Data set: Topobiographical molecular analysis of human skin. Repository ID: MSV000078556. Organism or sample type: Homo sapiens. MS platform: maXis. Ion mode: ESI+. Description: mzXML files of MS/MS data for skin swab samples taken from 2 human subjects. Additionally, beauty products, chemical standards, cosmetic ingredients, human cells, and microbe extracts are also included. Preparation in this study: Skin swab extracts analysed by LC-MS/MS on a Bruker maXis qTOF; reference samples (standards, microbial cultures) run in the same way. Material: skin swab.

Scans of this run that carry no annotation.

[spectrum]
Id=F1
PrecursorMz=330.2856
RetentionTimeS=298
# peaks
101.0584=24
105.0308=83
123.1181=24
146.0199=24
149.0582=999
150.0605=115
151.0939=41
157.1606=23
178.9871=24
181.1117=24
211.2045=38
228.2240=35
251.0547=25
264.2671=33
282.2807=35
287.2773=24
293.2105=53
294.2241=24
294.2757=450
295.2780=151
312.2882=126
313.2873=33

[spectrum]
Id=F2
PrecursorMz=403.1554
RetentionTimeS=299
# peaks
105.0325=330
111.0401=95
129.0530=817
147.0654=140
163.0013=124
163.0750=182
164.0742=95
183.0983=339
184.1019=206
199.0609=116
201.1102=999
202.1134=396
241.1568=169
255.1602=231
298.1102=120
302.1746=112
304.1685=107
311.1490=107
329.1573=330
333.0009=103
401.0731=99
401.2161=624

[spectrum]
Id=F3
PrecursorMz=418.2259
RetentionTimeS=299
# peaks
101.0600=148
102.0643=56
105.0349=58
111.0416=177
129.0513=134
149.0214=112
183.0969=98
201.1112=456
202.1147=76
207.1670=60
229.1550=58
255.1551=63
273.1672=67
275.0928=65
283.9777=65
311.1429=125
329.1565=270
330.1987=58
383.2238=63
401.2151=999
402.2173=244
403.2241=60

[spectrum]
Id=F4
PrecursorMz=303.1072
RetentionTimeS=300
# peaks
111.0429=644
113.0598=389
128.9860=423
142.0756=389
168.0349=339
171.0949=355
174.9864=339
180.8950=423
191.1384=339
203.0554=525
206.0068=339
211.0095=457
221.1066=355
227.0947=373
233.0869=373
243.0128=373
255.0280=322
266.1804=440
285.0844=406
287.2098=373
297.1395=339
301.1356=999

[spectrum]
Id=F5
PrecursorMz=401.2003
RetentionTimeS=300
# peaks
105.0304=807
109.1031=315
111.0427=287
118.0620=329
123.0850=370
129.0538=547
144.0565=315
149.0554=301
163.0760=520
166.0845=356
177.0901=999
187.0975=329
201.1099=958
231.1242=301
257.1151=301
282.1714=301
304.1858=329
308.2109=301
329.1410=575
399.0648=479
399.2338=397
399.3058=575

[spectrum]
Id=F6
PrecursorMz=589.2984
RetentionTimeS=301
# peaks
97.0990=77
111.0827=72
189.1144=60
213.1091=318
227.1257=576
365.1393=90
383.2039=392
384.2117=92
397.2209=202
398.2194=110
401.2147=999
402.2160=191
403.2176=68
415.2288=381
416.2391=170
535.2884=59
553.2986=502
554.2955=113
555.3007=69
571.3104=628
572.3165=140
587.3026=60

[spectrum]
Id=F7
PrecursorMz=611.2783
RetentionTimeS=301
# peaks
97.0615=787
139.0749=757
146.1184=848
157.0816=787
167.1032=697
191.1082=817
209.1548=757
211.1305=697
228.1296=727
265.1388=697
297.1498=787
333.2040=727
365.1317=817
401.2140=787
404.2287=878
423.2259=999
435.0791=757
435.1122=727
439.2026=878
475.1419=817
573.2906=757
609.3260=757

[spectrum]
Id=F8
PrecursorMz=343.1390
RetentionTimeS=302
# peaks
105.0320=363
106.0350=49
126.9820=30
135.1176=31
137.0542=30
137.1008=32
163.0736=999
164.0756=115
166.0793=28
209.1117=32
223.1245=32
225.0381=30
231.1332=30
241.1506=31
255.1518=30
262.1896=32
265.0107=28
284.9132=34
301.1248=31
327.0810=40
341.1354=30
341.2597=58

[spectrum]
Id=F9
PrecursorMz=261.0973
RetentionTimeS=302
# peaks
106.0021=311
165.1250=360
177.1523=360
200.1535=344
201.0940=360
207.1348=360
208.1152=311
217.0595=311
218.0868=328
221.0653=377
229.0855=344
230.1188=360
242.2135=311
243.1398=344
259.0912=999
259.1657=410

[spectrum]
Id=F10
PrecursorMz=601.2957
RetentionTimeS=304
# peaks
105.0708=107
146.0872=132
153.0913=111
167.1032=115
227.0588=111
227.1258=470
257.0864=128
261.1064=230
291.1893=107
327.2055=128
363.1158=107
365.1350=999
366.1350=248
397.2173=175
398.2325=154
413.2139=764
414.2213=230
577.5864=111
583.3065=709
584.3087=316
585.3223=137
599.3536=124

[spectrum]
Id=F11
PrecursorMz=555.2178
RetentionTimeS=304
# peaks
105.0708=555
107.0829=999
111.0808=533
117.0677=866
131.0835=511
135.1187=755
143.0850=622
165.9820=533
169.0828=578
192.1072=511
238.0209=578
239.1664=600
261.1077=955
273.1573=511
331.0699=533
343.1815=600
361.2164=578
369.1340=578
535.5677=555
552.3483=555
553.2216=533
553.2924=844

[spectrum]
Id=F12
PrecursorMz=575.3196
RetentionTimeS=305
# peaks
125.0946=244
171.0996=197
227.1259=630
229.1472=93
245.1377=420
261.1070=409
313.1962=96
337.1034=620
365.1336=312
369.2250=470
387.2347=999
388.2393=209
397.2174=224
415.2299=649
416.2332=131
455.2572=153
538.3359=118
539.3189=392
540.3207=197
555.3504=116
557.3300=794
558.3367=246

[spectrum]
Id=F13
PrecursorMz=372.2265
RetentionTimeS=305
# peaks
133.0985=85
149.1234=85
151.1111=65
163.1434=65
177.0888=65
195.0587=85
205.0833=65
227.1037=68
232.0894=74
244.2075=68
251.1517=68
252.1565=77
261.9965=71
264.1118=77
278.1349=71
282.0912=88
328.1839=71
334.1338=80
340.1783=159
356.2096=999
357.2096=192
370.2917=230

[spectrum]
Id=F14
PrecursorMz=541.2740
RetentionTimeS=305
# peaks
106.9664=311
237.1476=337
241.9602=376
244.1422=337
246.9211=337
261.1093=415
279.1339=325
304.0923=389
355.9420=350
369.2244=415
384.1426=337
386.7108=337
395.4786=350
397.2479=337
442.4879=415
482.4767=402
498.4908=999
499.5207=376
518.9942=506
524.3571=389
526.4781=337
539.3150=480

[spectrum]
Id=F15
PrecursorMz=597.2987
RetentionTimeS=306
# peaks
97.0987=169
130.9830=176
135.0784=204
181.0823=162
215.0178=176
221.1510=190
224.0014=162
263.0869=218
269.1371=190
281.0937=162
311.1920=169
315.2136=190
333.1750=169
337.0982=162
339.1238=197
365.1394=162
368.1911=169
439.1818=190
555.4272=246
580.3754=169
594.3384=176
595.3425=999

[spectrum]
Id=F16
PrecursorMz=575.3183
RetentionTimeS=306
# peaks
125.0929=240
189.1116=145
227.1242=653
228.1252=164
245.1368=357
261.1065=217
293.2112=153
313.1991=153
337.1016=493
365.1324=255
369.2248=519
370.2293=372
387.2348=999
397.2142=268
399.2376=145
415.2290=612
416.2355=198
539.3185=759
540.3182=232
557.3280=572
558.3293=185
559.3311=198

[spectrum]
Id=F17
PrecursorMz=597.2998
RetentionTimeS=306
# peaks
95.0468=595
107.0836=447
119.0882=553
133.0962=510
193.0714=468
213.0777=553
213.1096=553
226.1132=510
227.0582=617
227.1273=787
234.1567=468
249.1537=468
283.1514=510
318.1431=553
333.1606=553
356.6776=553
388.2450=489
541.3207=574
558.3437=468
578.0309=531
578.3799=510
595.3384=999

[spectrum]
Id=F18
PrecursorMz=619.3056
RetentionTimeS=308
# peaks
101.0589=153
111.0420=380
112.0445=70
129.0531=199
201.1089=794
202.1124=211
273.1667=529
321.1030=70
337.0929=74
401.2147=999
402.2165=211
403.2160=130
411.2350=79
473.2730=221
474.2784=99
529.2571=236
530.2610=116
599.3395=74
601.3185=821
602.3215=364
603.3313=234
617.3530=81

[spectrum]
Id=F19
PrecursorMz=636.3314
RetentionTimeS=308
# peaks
101.0581=193
111.0427=514
119.0839=115
129.0517=193
183.0992=111
201.1105=846
227.1237=115
273.1655=547
318.3002=168
337.1008=337
401.2131=602
402.2165=341
473.2734=126
474.2818=109
491.2795=95
529.2620=299
530.2650=124
601.3204=999
602.3190=434
603.3246=115
619.3309=164
620.3325=142

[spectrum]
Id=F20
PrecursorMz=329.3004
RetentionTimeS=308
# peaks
105.0326=162
107.0877=42
149.0582=999
191.1776=94
211.9734=42
229.0915=45
257.0682=53
261.2215=42
265.1255=97
268.2610=613
269.2678=153
275.0747=114
277.2162=56
286.2789=78
293.2081=67
295.2220=136
297.2324=70
309.1716=41
315.1186=97
320.1321=45
327.1198=48
327.3376=55

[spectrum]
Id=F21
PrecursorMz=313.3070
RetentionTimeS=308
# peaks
104.9995=76
105.0312=418
106.0376=62
135.1114=73
147.1151=62
149.0576=999
150.0583=114
165.1251=76
177.0867=179
209.1491=60
223.0740=68
234.1367=65
241.1012=71
257.1884=65
265.1727=60
268.2613=500
269.2614=152
275.1025=68
279.2399=60
294.2862=79
295.1825=65
296.2321=68

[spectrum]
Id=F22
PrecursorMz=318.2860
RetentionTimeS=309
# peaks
106.0350=40
123.0410=38
167.0802=43
177.0865=62
189.0443=36
206.1096=49
207.0211=38
221.1156=54
229.0898=38
242.2572=42
248.8933=36
270.2721=42
282.2771=208
283.2770=55
284.2693=36
286.0924=36
293.2217=45
300.2877=215
301.2834=36
316.1604=47
316.1913=38
316.3177=999

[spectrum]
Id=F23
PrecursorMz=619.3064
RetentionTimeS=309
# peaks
101.0591=162
111.0419=426
129.0540=79
156.1131=76
169.0726=82
183.0971=115
186.0005=85
201.1103=597
273.1673=261
321.1088=112
337.1037=94
365.1355=144
401.2146=517
402.2148=173
473.2722=370
474.2752=97
529.2603=209
600.3351=100
601.3179=999
602.3212=529
603.3243=167
617.3589=79

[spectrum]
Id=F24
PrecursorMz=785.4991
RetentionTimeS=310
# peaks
123.1094=24
211.1869=24
211.2061=37
229.0735=24
268.1903=25
268.2600=999
269.2641=186
275.0830=29
315.1714=37
319.1937=32
367.2169=24
371.3255=792
372.3282=196
373.3343=75
383.6830=26
421.1876=25
422.7150=28
427.1801=30
438.1918=36
577.7264=51
588.1898=25
783.3945=30

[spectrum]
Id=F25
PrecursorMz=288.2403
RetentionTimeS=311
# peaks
106.0849=999
107.0878=99
108.0880=22
109.1004=41
117.0511=20
123.1153=36
161.1032=21
178.0586=24
178.9963=23
180.0538=22
183.1713=53
201.1111=20
226.2538=31
227.1988=432
227.2837=23
228.2023=112
240.2634=25
270.2389=137
270.2771=50
271.2414=39

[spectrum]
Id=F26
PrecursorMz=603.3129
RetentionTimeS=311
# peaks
97.1001=69
107.0830=71
125.0945=123
153.0887=148
171.1002=54
189.1085=48
227.1257=545
228.1306=132
245.1331=113
365.1335=60
397.2199=392
398.2207=196
415.2298=999
416.2328=234
417.2311=79
549.3051=109
550.3047=48
567.3140=324
568.3147=129
585.3239=433
586.3271=204
587.3264=38

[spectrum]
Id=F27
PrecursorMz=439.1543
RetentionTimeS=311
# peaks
95.0856=138
111.0765=144
139.0633=163
149.1331=126
157.1009=126
173.1190=138
194.1214=132
199.1003=119
207.0956=126
227.0889=132
238.1561=151
258.3057=119
277.1711=151
304.9702=157
308.2286=144
309.2207=176
321.1361=138
338.3044=126
365.2179=119
375.7220=119
436.2814=276
437.1889=999

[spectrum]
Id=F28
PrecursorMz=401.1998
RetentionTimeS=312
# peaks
74.9197=41
101.0575=155
111.0413=270
119.0869=54
127.0045=47
129.0541=171
136.9985=50
183.0992=168
199.0694=43
199.9989=45
201.1103=999
202.1131=218
203.1134=75
207.2043=45
228.0685=78
255.1562=214
273.1674=313
325.1998=47
329.1555=63
385.2385=54
395.2970=45
399.3116=65

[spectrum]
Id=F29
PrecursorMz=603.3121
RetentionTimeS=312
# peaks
107.0830=163
111.0807=123
125.0961=221
165.0434=98
227.1265=253
245.1430=156
261.1056=195
262.1169=123
365.1345=999
366.1367=177
397.2188=304
406.2100=109
415.2307=876
416.2350=322
538.6413=112
549.3134=127
567.3127=268
568.3195=112
585.3298=203
586.3212=214
590.1201=109
603.3141=119

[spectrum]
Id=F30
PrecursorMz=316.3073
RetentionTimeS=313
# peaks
105.0320=230
106.0361=77
106.0826=86
149.0580=999
150.0616=151
150.0864=37
167.1008=35
177.0889=176
177.1207=39
178.0884=84
193.0841=37
195.0089=42
199.1171=42
205.1888=50
243.0346=42
279.2137=35
281.2239=40
289.1338=37
296.2276=47
297.1877=52
314.1749=45
314.3273=57

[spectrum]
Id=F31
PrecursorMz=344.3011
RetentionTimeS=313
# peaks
92.0166=24
95.0836=35
105.0320=274
105.0688=26
106.0363=36
109.0637=24
123.0642=54
147.0379=29
163.0732=780
164.0771=87
165.0788=27
225.2211=48
276.2628=69
278.2813=123
279.2829=41
290.2814=60
291.2671=53
308.2929=999
309.2966=258
310.2966=32
326.3050=147
327.0704=27

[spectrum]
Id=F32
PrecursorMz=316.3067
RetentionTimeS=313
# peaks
98.9748=42
105.0319=306
106.0349=124
106.0493=46
107.0343=42
127.1502=40
149.0580=999
150.0618=153
159.1158=42
163.0697=42
164.0717=38
177.0902=103
185.0068=38
190.0516=46
195.1782=55
226.0863=145
235.0947=42
261.2161=59
275.0852=71
276.0780=40
293.1469=48
314.3201=63

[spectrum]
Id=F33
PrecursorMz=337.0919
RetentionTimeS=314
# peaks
100.1094=271
110.0542=300
135.0183=285
151.1478=300
166.1204=357
188.9924=314
197.0157=371
201.1505=314
217.0709=343
226.0847=400
227.0589=343
238.0916=300
241.0488=300
257.0620=271
261.2119=300
335.2139=999
335.2585=300

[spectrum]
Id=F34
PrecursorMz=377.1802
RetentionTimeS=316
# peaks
105.0321=285
109.0981=74
111.0429=121
119.0866=64
123.0440=80
129.0533=101
135.1178=86
149.1258=50
157.1157=76
177.0893=999
178.0931=145
183.0987=121
191.1737=107
192.1783=153
195.0940=60
201.1101=207
202.1204=52
209.1897=54
217.2011=50
255.1541=101
268.2670=52
366.1682=52

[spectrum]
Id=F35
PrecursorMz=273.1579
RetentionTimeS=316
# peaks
101.0595=112
105.0300=95
111.0422=999
119.0795=86
129.0528=571
137.0985=86
143.9420=104
145.1204=82
147.0607=104
147.0813=104
160.9996=108
165.0382=95
183.0959=99
198.0299=86
199.1086=86
201.1112=661
209.1865=86
213.0835=91
214.1674=99
215.1432=99
257.0719=91
271.2134=112

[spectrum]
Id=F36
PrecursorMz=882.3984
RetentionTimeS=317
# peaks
111.0414=98
113.0590=73
127.0728=115
131.0763=101
147.0836=82
155.0681=999
156.0724=96
173.0779=175
217.1049=236
222.0566=76
224.1055=76
261.1303=169
291.1316=70
345.1607=70
389.1748=107
433.1975=68
462.2595=84
522.8076=73
525.2324=82
671.2864=107
865.4060=377
866.4008=191

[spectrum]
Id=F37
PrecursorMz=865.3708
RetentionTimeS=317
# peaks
111.0404=352
113.0611=336
121.1013=224
125.0626=208
137.0589=192
155.0672=999
156.0683=192
167.0800=192
173.0782=352
217.1056=408
227.1246=240
278.1116=200
315.2170=208
316.1355=232
361.0905=264
417.2266=200
482.2014=200
495.2064=200
527.3907=216
572.3517=248
664.8364=216
720.3373=248

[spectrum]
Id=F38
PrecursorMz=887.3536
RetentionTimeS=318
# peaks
133.0595=366
177.1109=383
221.1125=400
223.1037=383
244.1236=416
316.3123=383
361.0952=383
388.9778=416
400.2452=433
417.1891=400
473.9552=383
481.2372=449
488.3154=433
493.2793=383
542.3247=416
636.7581=433
655.1760=433
685.4199=449
843.3524=550
867.4086=600
883.4402=999
884.4385=750

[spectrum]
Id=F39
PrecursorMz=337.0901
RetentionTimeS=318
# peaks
95.0855=89
100.0755=89
105.0340=122
112.0760=74
127.0739=85
152.1098=85
169.0130=81
196.1153=100
210.0298=96
218.0075=74
221.1185=81
235.1342=81
238.0822=89
241.1969=81
245.1093=74
258.0819=70
279.1537=74
285.1381=89
293.1229=81
294.2336=74
300.2663=70
335.2158=999

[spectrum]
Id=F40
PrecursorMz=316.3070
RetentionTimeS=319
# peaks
105.0316=216
106.0844=56
149.0577=999
150.0617=103
177.0890=137
178.0901=29
255.2298=66

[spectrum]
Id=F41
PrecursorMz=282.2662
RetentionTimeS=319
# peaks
81.8695=552
96.9891=526
114.0930=500
125.0938=631
135.1130=552
137.0961=631
149.1310=605
150.1326=921
151.1477=999
154.1247=552
161.1353=658
163.0672=526
163.1494=605
186.0683=579
207.1985=526
223.1289=605
235.2440=658
247.1336=526
247.1773=658
252.2662=921
253.2715=658
264.2690=894

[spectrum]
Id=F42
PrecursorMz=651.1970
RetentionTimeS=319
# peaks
102.0642=36
135.0830=36
163.0698=40
177.1100=43
199.1394=46
223.1007=41
243.0872=36
288.2958=40
294.1825=36
335.2200=59
336.2194=38
337.1031=999
337.1457=57
338.1061=241
365.1386=51
366.1245=40
377.2648=36
387.2076=46
444.7575=38
501.7761=41
648.4036=43
649.3649=112

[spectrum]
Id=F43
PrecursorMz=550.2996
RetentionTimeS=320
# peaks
111.0409=251
115.0730=509
201.1113=321
218.1485=82
273.1691=708
274.1669=151
315.1778=999
316.1814=157
321.1289=82
337.1042=164
378.2271=85
379.1750=82
401.2149=736
402.2202=372
461.2377=106
473.2711=239
515.2831=312
516.2890=85
533.2892=324
534.2923=103
547.2578=106
548.3359=91

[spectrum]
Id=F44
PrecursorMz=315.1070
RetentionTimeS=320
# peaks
91.0522=24
105.0322=361
106.0346=21
149.0581=999
150.0616=104
163.0739=20
169.1152=24
177.0898=88
263.2327=28
275.0731=22
313.1602=35

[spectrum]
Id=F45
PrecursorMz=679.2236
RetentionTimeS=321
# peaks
109.1010=22
151.0573=22
159.1082=22
163.0698=52
243.1306=22
247.1055=22
256.1023=22
299.0584=24
301.0938=23
336.1720=22
337.1021=653
338.1073=108
352.1823=24
362.3222=37
363.1715=24
365.1329=999
365.2234=51
366.1367=250
366.2086=22
367.1438=54
412.7069=22
514.2311=23

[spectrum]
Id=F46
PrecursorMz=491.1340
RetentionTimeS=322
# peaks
105.0314=100
149.0576=114
249.0403=20
267.0517=33
334.0945=999
335.0964=66
371.0779=45
475.1039=110
476.1064=33

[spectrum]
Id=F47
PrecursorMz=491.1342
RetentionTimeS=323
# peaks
105.0320=95
149.0576=99
160.9870=23
249.0408=22
267.0506=33
334.0944=999
335.0966=88
336.0929=23
371.0775=58
389.0872=21
475.1043=113
476.1080=38

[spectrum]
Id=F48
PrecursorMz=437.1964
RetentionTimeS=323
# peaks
105.0311=389
122.0780=999
125.0826=213
125.1449=231
126.0517=204
149.0529=259
163.1104=231
166.1075=194
177.0914=204
219.1745=222
256.1436=204
264.1957=204
269.1403=204
293.0480=204
326.1073=222
334.0988=324
388.4016=259
399.0670=536
434.0636=213
434.2012=222
435.1893=250
435.3112=287

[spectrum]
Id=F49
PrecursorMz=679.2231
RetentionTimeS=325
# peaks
115.0570=21
163.0761=37
337.1024=579
338.1060=94
339.1073=38
365.1334=999
366.1368=289
367.1383=62

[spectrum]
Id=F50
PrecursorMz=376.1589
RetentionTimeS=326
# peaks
93.0685=43
96.0866=33
97.0635=33
105.0320=177
107.0836=35
125.0938=33
129.9294=38
135.1142=43
139.0778=35
139.1101=35
149.0578=999
150.0624=164
151.1023=43
160.9845=35
201.1432=37
215.1286=38
249.1537=35
263.2273=35
281.1471=38
303.1465=35
313.1521=38
333.2077=41

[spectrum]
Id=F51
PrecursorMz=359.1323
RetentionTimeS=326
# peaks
105.0316=344
106.0357=41
128.1025=20
131.0513=22
149.0582=182
163.0738=999
164.0775=117
226.0444=22
247.1430=26
266.1513=27

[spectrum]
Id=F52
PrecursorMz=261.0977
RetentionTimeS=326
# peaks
99.0796=163
103.0528=144
113.0591=150
122.0198=170
125.0950=137
148.9753=163
151.1053=150
203.0753=157
207.9863=183
215.0189=144
225.1766=111
235.9948=131
241.2742=144
245.1903=124
245.2279=98
248.0973=163
258.2766=483
259.2800=999

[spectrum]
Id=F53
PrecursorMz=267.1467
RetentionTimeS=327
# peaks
105.0328=325
105.0708=28
106.0351=28
107.0939=32
109.0616=23
140.1109=30
149.0577=999
150.0255=30
150.0608=43
151.0667=22
175.0233=23
178.9936=28
191.1825=26
194.0632=25
199.0385=28
223.0948=26
223.1631=27
223.2047=26
229.1939=27
265.1752=69

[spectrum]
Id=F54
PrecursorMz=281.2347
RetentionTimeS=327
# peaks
95.0825=51
97.1009=53
105.0313=220
109.0998=80
111.1130=53
117.0704=58
123.1154=145
133.1040=65
135.1154=53
149.0581=999
153.1267=62
156.0584=58
165.1270=160
167.1778=58
181.1519=76
221.2206=58
223.0889=56
227.0319=65
246.2304=69
249.1380=56
263.2331=145
266.1837=56

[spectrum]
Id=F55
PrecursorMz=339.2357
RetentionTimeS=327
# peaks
105.0321=35
135.1154=21
163.0718=26
337.1024=999
337.1928=29
337.2261=20

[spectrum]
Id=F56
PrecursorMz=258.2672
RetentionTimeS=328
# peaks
103.0750=252
105.0321=999
113.0569=215
125.0924=290
142.0828=196
143.8466=233
149.0991=243
153.0922=252
163.0740=784
164.0742=196
165.1659=196
166.9979=224
171.1392=196
177.1444=187
181.1251=205
189.1071=187
221.1806=205
225.1824=149
239.1909=187
240.2612=187
242.1458=224
256.2582=215

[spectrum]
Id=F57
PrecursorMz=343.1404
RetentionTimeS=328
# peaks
100.9465=25
105.0314=340
106.0372=65
109.1031=24
145.0653=22
163.0733=999
164.0754=149
175.0917=22
177.1285=22
183.1348=22
193.0591=31
193.1226=22
197.0380=22
229.1066=23
253.9940=22
270.2113=26
282.2764=31
295.1278=22
307.2240=35
313.7364=27
327.0775=26
340.2488=23

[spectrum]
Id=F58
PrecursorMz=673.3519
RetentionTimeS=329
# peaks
101.0587=150
111.0427=399
112.0452=85
119.0844=61
123.0762=55
129.0539=51
137.0947=74
163.0722=98
183.0987=82
201.1102=402
202.1112=101
255.1555=71
273.1674=999
274.1728=294
329.1739=52
401.2161=145
455.2635=75
473.2682=52
474.2690=57
601.3250=101
602.3222=61
603.3293=79

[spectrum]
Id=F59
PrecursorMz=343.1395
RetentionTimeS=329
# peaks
101.0596=47
105.0321=460
106.0321=74
111.0450=54
120.9919=31
128.0814=151
129.0531=69
163.0735=999
164.0780=181
167.1520=33
175.1521=31
191.0999=35
201.1104=116
202.1046=33
203.1120=31
225.9964=31
228.1340=59
233.1172=35
273.1681=44
326.3034=44
327.0722=39
341.2689=43

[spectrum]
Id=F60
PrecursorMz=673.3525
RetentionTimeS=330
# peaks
101.0571=294
111.0427=444
119.0841=65
129.0514=75
153.0897=72
163.0717=200
183.1005=118
184.0992=77
199.1210=87
201.1105=236
202.1126=111
219.1362=72
247.1304=77
273.1664=999
274.1722=215
275.1752=99
327.2104=87
343.1496=125
360.1801=70
401.2151=75
403.2086=92
601.3212=183
